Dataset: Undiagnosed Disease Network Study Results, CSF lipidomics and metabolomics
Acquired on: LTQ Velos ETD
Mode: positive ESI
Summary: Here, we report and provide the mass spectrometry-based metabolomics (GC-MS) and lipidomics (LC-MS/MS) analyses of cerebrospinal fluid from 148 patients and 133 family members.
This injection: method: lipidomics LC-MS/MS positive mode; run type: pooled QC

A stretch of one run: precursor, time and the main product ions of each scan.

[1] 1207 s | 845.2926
# Peak m/z|Abundance
827.8037|225
815.2574|197
785.5679|691
784.5950|814
774.8080|351
760.8317|208
546.4543|192
505.4931|199
504.3950|999
478.3670|560

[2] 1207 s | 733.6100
# Peak m/z|Abundance
715.7444|125
714.6947|47
186.0625|84
185.0653|251
184.0760|999

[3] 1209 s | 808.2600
# Peak m/z|Abundance
240.0780|131
239.0768|659
238.0808|444
237.0802|999
184.0728|45
146.9822|54

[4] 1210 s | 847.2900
# Peak m/z|Abundance
830.6779|458
829.6092|405
787.5848|999
786.8351|827
776.0190|951
762.7794|487
761.7411|593
754.8439|391
505.3806|543
504.4950|532

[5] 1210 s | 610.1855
# Peak m/z|Abundance
415.0387|100
400.9861|145
355.0714|999
299.0630|136
285.0110|212
281.0525|188
267.0002|97
239.0961|97
221.0853|301
149.0456|141

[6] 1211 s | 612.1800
# Peak m/z|Abundance
402.9843|265
357.0693|999
356.0721|368
355.0714|595
287.0080|271
285.0110|341
283.0498|186
281.0524|226
221.0853|440
149.0455|312

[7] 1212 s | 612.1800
# Peak m/z|Abundance
595.1516|67
579.1641|87
373.1233|57
357.1101|999
356.1485|363
355.1388|568

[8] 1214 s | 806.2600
# Peak m/z|Abundance
311.0991|62
239.0770|262
238.0811|234
237.0803|999

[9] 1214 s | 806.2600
# Peak m/z|Abundance
757.2757|999
756.6547|200
239.1164|53
237.0694|125

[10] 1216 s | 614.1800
# Peak m/z|Abundance
359.0669|634
358.0694|467
357.0691|999
356.0722|278
355.0709|207
287.0078|212
283.0498|176
223.0817|284
221.0854|244
149.0456|200

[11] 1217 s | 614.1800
# Peak m/z|Abundance
597.2180|103
581.1758|97
359.0992|647
358.1117|438
357.1012|999
356.1469|235
355.1201|167
283.1095|55

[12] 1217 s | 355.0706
# Peak m/z|Abundance
339.1079|65
337.3331|71
284.9401|309
268.9772|70
268.0723|62
267.0193|999

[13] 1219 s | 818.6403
# Peak m/z|Abundance
818.6458|690
801.5869|172
783.5914|124
782.5421|156
760.5864|999
759.6158|117
758.5599|161
633.6583|129
504.4187|300
184.1138|204

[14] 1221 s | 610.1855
# Peak m/z|Abundance
415.0387|103
400.9862|141
355.0714|999
299.0629|128
285.0110|218
281.0524|192
267.0002|95
239.0961|94
221.0853|310
149.0455|158

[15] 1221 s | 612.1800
# Peak m/z|Abundance
402.9838|173
357.0688|999
356.0716|359
355.0711|574
287.0078|138
285.0106|198
283.0489|137
281.0521|168
221.0850|319
149.0455|208

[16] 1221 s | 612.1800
# Peak m/z|Abundance
595.1663|69
579.1086|95
373.1161|61
357.6903|53
357.0514|999
356.0864|399
355.1201|622
221.1213|41

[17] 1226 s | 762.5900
# Peak m/z|Abundance
185.0413|189
184.0740|999

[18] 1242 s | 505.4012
# Peak m/z|Abundance
505.3938|999
496.9863|372
489.2052|52
488.3156|127
487.3600|386
469.3330|58
449.3215|65
447.3686|225
446.2389|57
445.2144|73

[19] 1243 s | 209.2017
# Peak m/z|Abundance
209.2028|999
191.0732|254
182.1848|191
167.0908|93
163.1973|18
153.1553|39
152.1850|134
149.0479|128
135.1752|20
121.0512|16

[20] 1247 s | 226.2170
# Peak m/z|Abundance
226.2147|999
209.2686|37
208.1146|98
169.2003|19
168.1917|30
167.1805|223
166.1222|196
141.1311|120
123.1452|37
100.1227|205

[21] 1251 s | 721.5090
# Peak m/z|Abundance
663.4608|211
608.3984|162
607.3932|745
552.3341|188
551.3309|999
495.2677|424
291.2319|256
184.0738|484
146.9815|100
133.0867|299

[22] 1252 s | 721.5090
# Peak m/z|Abundance
705.4925|267
704.6483|46
703.5730|49
664.4421|219
663.4294|999
661.3820|59
607.4817|67

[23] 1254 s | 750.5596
# Peak m/z|Abundance
551.3249|44
186.0787|97
185.0775|253
184.0740|999

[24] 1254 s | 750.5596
# Peak m/z|Abundance
733.6418|45
732.4525|74
690.1461|51
663.4667|484
626.5655|151
625.5490|145
496.3625|65
186.1117|48
185.0780|233
184.0379|999

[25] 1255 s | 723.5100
# Peak m/z|Abundance
706.5078|204
705.5761|213
704.4984|42
665.1716|83
664.4821|999
663.5377|626
662.8859|59
608.4301|67
599.6168|233

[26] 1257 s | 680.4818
# Peak m/z|Abundance
680.4904|999
663.2877|644
661.9199|44
644.4471|60
624.5721|100
622.4293|48
620.6880|134
595.1872|90
535.6974|52
530.5248|48

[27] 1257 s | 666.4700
# Peak m/z|Abundance
610.4028|289
609.4005|85
554.3394|931
553.3364|588
552.3317|111
498.2772|967
497.2734|999
496.2709|303
442.2130|79
441.2135|124

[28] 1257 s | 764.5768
# Peak m/z|Abundance
184.0737|55
102.1279|999

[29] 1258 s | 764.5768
# Peak m/z|Abundance
746.6725|426
679.4315|125
676.4064|108
665.4059|117
664.5526|107
663.4864|999
584.6557|108
583.6954|106
378.3375|132
184.0919|277

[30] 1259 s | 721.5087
# Peak m/z|Abundance
703.8331|623
459.2961|356
379.2323|295
312.3602|349
311.3004|299
255.2311|382
252.2060|306
186.1015|242
185.1901|999
184.0684|326

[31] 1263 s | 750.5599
# Peak m/z|Abundance
551.3300|42
495.2331|46
185.0780|183
184.0742|999

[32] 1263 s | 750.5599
# Peak m/z|Abundance
733.0024|373
732.1439|398
691.5306|329
665.2115|202
663.4539|394
626.6048|215
625.5443|421
609.5754|185
185.0656|175
184.1112|999

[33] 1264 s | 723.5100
# Peak m/z|Abundance
706.5488|888
705.5535|888
704.8854|180
665.5948|147
664.5066|999
663.4758|505
625.6982|74
599.5699|262
598.7269|120
475.4875|74

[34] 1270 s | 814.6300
# Peak m/z|Abundance
186.0246|76
185.0256|258
184.0129|999

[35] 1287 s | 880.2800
# Peak m/z|Abundance
311.0991|56
239.0769|218
238.0810|257
237.0803|999
163.0612|43

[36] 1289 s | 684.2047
# Peak m/z|Abundance
429.0905|426
400.9862|171
359.0302|792
355.0715|718
341.0193|999
285.0110|184
281.0526|174
225.0440|283
221.0854|470
149.0456|292

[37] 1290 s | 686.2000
# Peak m/z|Abundance
431.0885|554
361.0277|797
359.0302|771
357.0692|719
355.0713|642
343.0171|985
342.0197|572
341.0192|999
221.0853|732
149.0455|561

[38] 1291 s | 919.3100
# Peak m/z|Abundance
901.9261|309
901.0470|384
861.6772|999
860.6629|835
859.3206|384
834.6570|993
833.8615|793
818.7322|885
769.7109|413
768.5258|517

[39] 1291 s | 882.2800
# Peak m/z|Abundance
313.0974|49
311.0991|47
240.0778|97
239.0769|567
238.0812|421
237.0804|999
163.0616|53

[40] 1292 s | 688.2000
# Peak m/z|Abundance
431.0890|360
363.0255|350
361.0277|748
357.0693|695
344.0169|410
343.0170|999
342.0199|394
341.0185|343
221.0854|434
149.0455|457

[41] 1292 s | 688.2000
# Peak m/z|Abundance
433.0560|752
432.0820|586
431.1216|999
430.1318|222
429.1098|141
359.0642|100
358.0404|82
357.1006|178
356.0908|70
343.0243|114

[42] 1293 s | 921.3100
# Peak m/z|Abundance
904.9231|302
903.2991|594
901.4871|208
865.7353|419
862.7196|321
861.7239|721
860.7021|975
835.7111|320
669.4459|200
621.5367|999

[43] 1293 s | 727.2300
# Peak m/z|Abundance
710.5426|999
709.1827|420
690.8383|176
684.5508|157
683.4217|286
681.6744|172
667.3773|370
653.5378|213
642.2217|168
522.2979|141

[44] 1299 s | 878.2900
# Peak m/z|Abundance
829.2502|999
819.6141|80
818.6240|172
237.0501|123

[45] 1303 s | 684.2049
# Peak m/z|Abundance
429.0901|415
400.9855|165
359.0302|767
355.0715|613
341.0192|999
285.0107|170
281.0522|160
225.0441|287
221.0851|380
149.0456|249

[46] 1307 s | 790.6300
# Peak m/z|Abundance
186.0410|89
185.0076|239
184.0260|999

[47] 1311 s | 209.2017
# Peak m/z|Abundance
191.1161|949
182.1530|999
167.0764|363
163.1763|192
153.1841|230
152.1445|740
151.1779|141
149.0699|561
139.1782|340
138.1730|76

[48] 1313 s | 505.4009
# Peak m/z|Abundance
497.0719|999
488.3170|532
487.4583|948
475.8393|118
469.4846|103
447.2577|883
446.3528|181
445.2417|549
399.2855|99
391.2849|101

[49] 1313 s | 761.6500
# Peak m/z|Abundance
743.6696|66
742.6684|128
185.0267|196
184.0397|999

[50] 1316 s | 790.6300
# Peak m/z|Abundance
186.0546|85
185.0742|250
184.0510|999

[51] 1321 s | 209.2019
# Peak m/z|Abundance
191.1093|929
182.2072|999
181.1544|69
167.0678|470
166.1505|109
153.1990|110
152.1414|731
149.0291|490
139.1703|428
124.1332|281

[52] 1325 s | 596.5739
# Peak m/z|Abundance
570.2512|869
525.7990|866
448.7963|845
409.2711|956
395.2449|900
390.2678|770
229.2007|806
163.1121|999
140.9116|858
105.1284|744

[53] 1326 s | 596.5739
# Peak m/z|Abundance
587.4379|137
579.5861|999
578.6101|320
577.7606|376
538.4644|178
537.4238|137
523.4473|846
467.2873|366
465.1462|115
351.2286|135

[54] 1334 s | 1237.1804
# Peak m/z|Abundance
1221.0677|935
1219.8691|77
1205.1758|322
1203.1437|526
1202.1986|157
1189.1215|999
1188.4556|370
1131.0441|457
1115.0073|395
1101.0985|374

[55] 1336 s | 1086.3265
# Peak m/z|Abundance
1069.1195|999
1054.2596|368
1038.5118|383
1029.9392|355
1029.3173|350
1027.6573|546
1002.5493|710
922.7024|345
913.7729|460
739.6820|602

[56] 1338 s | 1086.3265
# Peak m/z|Abundance
1069.2213|447
1068.3978|999
1056.1418|357
1053.0238|461
1035.6115|228
1004.4657|274
1001.5889|534
967.6997|248
863.9211|232
355.0946|244

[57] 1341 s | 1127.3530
# Peak m/z|Abundance
1110.8885|999
1092.7365|370
1082.1216|295
1068.2369|650
1054.4091|366
1046.6282|324
1043.3011|477
1011.9049|252
1002.5272|311
818.7438|350

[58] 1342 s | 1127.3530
# Peak m/z|Abundance
1110.9802|464
1109.5159|999
1068.8611|533
1067.7634|707
1063.1587|534
1052.8752|420
1042.4385|445
1027.6102|401
988.9296|457
982.3269|543

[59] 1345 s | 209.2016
# Peak m/z|Abundance
192.2432|570
191.1162|897
182.2155|999
168.1485|64
167.1495|351
153.1431|224
150.9892|67
149.0395|691
124.1342|200
100.0966|247

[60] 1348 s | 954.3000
# Peak m/z|Abundance
311.0991|54
239.0769|191
238.0810|260
237.0804|999
223.0646|52
163.0614|46

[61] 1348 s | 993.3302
# Peak m/z|Abundance
976.8618|71
975.8484|181
974.8165|67
935.6211|562
933.5953|59
905.1972|999
831.1505|236
817.1204|78

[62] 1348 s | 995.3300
# Peak m/z|Abundance
976.7378|117
936.7661|298
935.6895|186
933.5854|83
907.2110|999
906.1821|147
833.2463|225
832.3936|97
819.2201|95
741.7177|138

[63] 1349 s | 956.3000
# Peak m/z|Abundance
313.0971|42
311.0990|45
240.0783|91
239.0769|507
238.0809|415
237.0804|999
223.0647|56
163.0610|52

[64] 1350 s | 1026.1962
# Peak m/z|Abundance
742.9781|263
728.9257|999
654.9069|280
594.9396|502
534.9725|317
460.9536|317
400.9862|253
281.0523|181
221.0853|424
149.0456|642

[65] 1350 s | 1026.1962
# Peak m/z|Abundance
1009.0728|287
993.1366|999
905.0925|157
772.5925|47

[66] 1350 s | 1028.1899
# Peak m/z|Abundance
744.9786|261
730.9233|999
729.9260|381
728.9259|278
656.9035|277
596.9374|402
536.9713|200
225.0443|206
221.0850|547
149.0454|850

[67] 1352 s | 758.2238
# Peak m/z|Abundance
429.0908|195
415.0390|576
359.0304|527
355.0717|489
341.0195|716
299.0632|731
281.0526|999
225.0441|288
221.0855|499
149.0457|613

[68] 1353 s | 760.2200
# Peak m/z|Abundance
417.0367|377
415.0387|372
359.0304|480
341.0194|564
299.0631|744
283.0498|361
282.0531|424
281.0526|999
221.0854|572
149.0456|862

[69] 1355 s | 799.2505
# Peak m/z|Abundance
423.7052|45
184.0741|999
125.0008|56

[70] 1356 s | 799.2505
# Peak m/z|Abundance
782.4091|44
781.5839|216
740.7162|67
739.5776|306
547.3699|55
184.0618|999

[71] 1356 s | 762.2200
# Peak m/z|Abundance
417.0365|480
361.0275|461
343.0168|646
301.0604|620
299.0628|518
283.0494|759
282.0532|499
281.0523|717
221.0851|566
149.0455|999

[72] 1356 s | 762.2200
# Peak m/z|Abundance
507.1346|742
506.1597|999
505.1583|949
504.1832|435
432.1367|371
431.1317|592
284.0657|280
283.0758|778
282.1216|614
281.0807|695

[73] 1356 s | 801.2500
# Peak m/z|Abundance
783.7188|89
782.8008|185
742.7864|51
741.4102|48
521.4839|48
413.3544|54
185.1505|157
184.0322|999

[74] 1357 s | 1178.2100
# Peak m/z|Abundance
1161.3317|221
1160.3435|79
1145.2516|189
1143.3152|999
1142.3661|160
1129.3364|697
1128.6960|111
1054.6858|83
1041.2208|488
1040.0745|100

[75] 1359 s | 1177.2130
# Peak m/z|Abundance
1160.3303|89
1144.3259|132
1143.5165|70
1142.2811|999
1128.1254|849
1070.1958|102
1054.2073|119
1040.1853|459
1039.3214|81
966.1898|131

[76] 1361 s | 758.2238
# Peak m/z|Abundance
415.0388|597
359.0305|573
355.0717|491
344.9779|199
341.0193|670
299.0630|763
281.0526|999
225.0441|291
221.0853|517
149.0456|645

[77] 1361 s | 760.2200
# Peak m/z|Abundance
417.0364|468
359.0299|427
343.0170|429
341.0190|515
299.0631|691
283.0497|378
282.0529|363
281.0522|999
221.0851|560
149.0454|800

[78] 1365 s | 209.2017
# Peak m/z|Abundance
192.2454|463
191.1855|965
182.1945|999
168.1108|78
167.1632|376
152.1687|771
151.1064|65
148.9982|507
139.1223|544
138.1652|76

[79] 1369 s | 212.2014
# Peak m/z|Abundance
195.2372|243
194.1766|376
152.1824|690
141.1274|999
138.0618|84
136.1800|111
127.1187|141
126.0946|80
124.1544|104
100.1384|958

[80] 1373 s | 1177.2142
# Peak m/z|Abundance
1170.0378|203
1161.0583|999
1129.1508|303
1119.1976|422
1117.9691|204
1097.0389|185
1093.1530|291
1070.9961|226
823.7017|267
736.5068|202

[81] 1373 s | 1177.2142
# Peak m/z|Abundance
1159.5227|983
1155.6409|484
1142.1085|999
1134.8325|368
1128.0332|352
1117.6022|362
1100.8033|335
1092.5411|378
1026.8412|377
873.4556|333

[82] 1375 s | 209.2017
# Peak m/z|Abundance
209.1980|999
192.1968|79
191.1253|195
167.0826|55
166.1655|29
153.1512|44
152.1352|117
149.0197|94
139.1438|125
100.1031|50

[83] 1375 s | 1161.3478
# Peak m/z|Abundance
1151.1481|405
1127.2185|607
1113.4537|778
1112.7279|457
1102.7596|370
1077.9122|496
1076.9955|999
1012.0931|391
428.9413|493
282.0825|354

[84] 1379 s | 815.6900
# Peak m/z|Abundance
797.7043|273
796.6227|43
186.0063|87
185.0516|271
184.0681|999

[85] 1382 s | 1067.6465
# Peak m/z|Abundance
1011.5865|162
955.5219|931
899.4594|999
843.3972|817
787.3346|184

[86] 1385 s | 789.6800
# Peak m/z|Abundance
771.7247|243
186.0573|97
185.0562|253
184.0534|999

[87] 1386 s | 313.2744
# Peak m/z|Abundance
295.1274|170
257.2697|999
239.1825|808
221.2494|150
151.1632|77
137.1451|178
123.1398|245
111.1319|70
109.1023|303
97.1047|189

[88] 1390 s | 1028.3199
# Peak m/z|Abundance
311.0993|51
239.0769|138
238.0809|233
237.0803|999
223.0645|71

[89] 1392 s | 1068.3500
# Peak m/z|Abundance
1050.1842|106
1012.7980|999
1012.0807|81
956.8019|202
862.0117|91
812.7069|186
787.7313|349
784.4452|72
759.5751|213
464.0848|58

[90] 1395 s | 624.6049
# Peak m/z|Abundance
615.8004|544
607.3963|346
606.4952|999
596.0172|258
568.4068|471
566.2523|225
564.3499|401
539.3618|288
518.2416|179
384.3268|266

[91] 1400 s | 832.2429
# Peak m/z|Abundance
415.0388|240
359.0303|182
355.0714|999
341.0192|251
299.0630|332
285.0110|209
281.0525|428
225.0440|167
221.0853|449
149.0456|289

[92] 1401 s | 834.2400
# Peak m/z|Abundance
357.0692|682
356.0721|517
355.0714|999
341.0188|257
299.0631|396
285.0109|262
281.0525|586
225.0440|229
221.0853|691
149.0455|528

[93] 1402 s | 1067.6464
# Peak m/z|Abundance
1011.5858|137
955.5214|999
899.4597|201

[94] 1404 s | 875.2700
# Peak m/z|Abundance
857.7770|671
856.8304|643
817.2122|437
815.5918|999
759.5908|440
745.5062|436
713.4608|393
597.5890|416
550.4180|483
489.3009|421

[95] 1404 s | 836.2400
# Peak m/z|Abundance
358.0696|336
357.0692|999
356.0720|497
355.0715|574
301.0600|323
283.0496|361
281.0524|408
223.0822|321
221.0854|563
149.0456|468

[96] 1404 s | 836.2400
# Peak m/z|Abundance
819.3743|160
776.7275|276
505.1529|191
359.0932|330
358.0728|397
357.0836|999
356.1150|513
355.0917|553
283.0793|177
281.1297|167

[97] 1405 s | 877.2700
# Peak m/z|Abundance
859.7356|999
858.5804|339
818.7258|925
817.6366|936
809.5054|305
792.6437|286
715.6238|389
694.7056|358
652.8661|295
355.3156|307

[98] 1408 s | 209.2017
# Peak m/z|Abundance
206.1760|146
192.1972|613
191.0689|999
182.1889|864
167.1741|350
153.1525|174
149.0163|549
139.1352|432
124.0945|471
100.1075|458

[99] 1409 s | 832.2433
# Peak m/z|Abundance
415.0384|230
359.0300|182
355.0714|999
341.0190|250
299.0629|330
285.0110|194
281.0525|441
239.0961|157
221.0852|501
149.0455|288

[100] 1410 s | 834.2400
# Peak m/z|Abundance
357.0694|618
356.0724|473
355.0714|999
341.0178|231
299.0627|385
281.0518|526
225.0437|255
221.0851|620
184.0740|896
149.0457|555
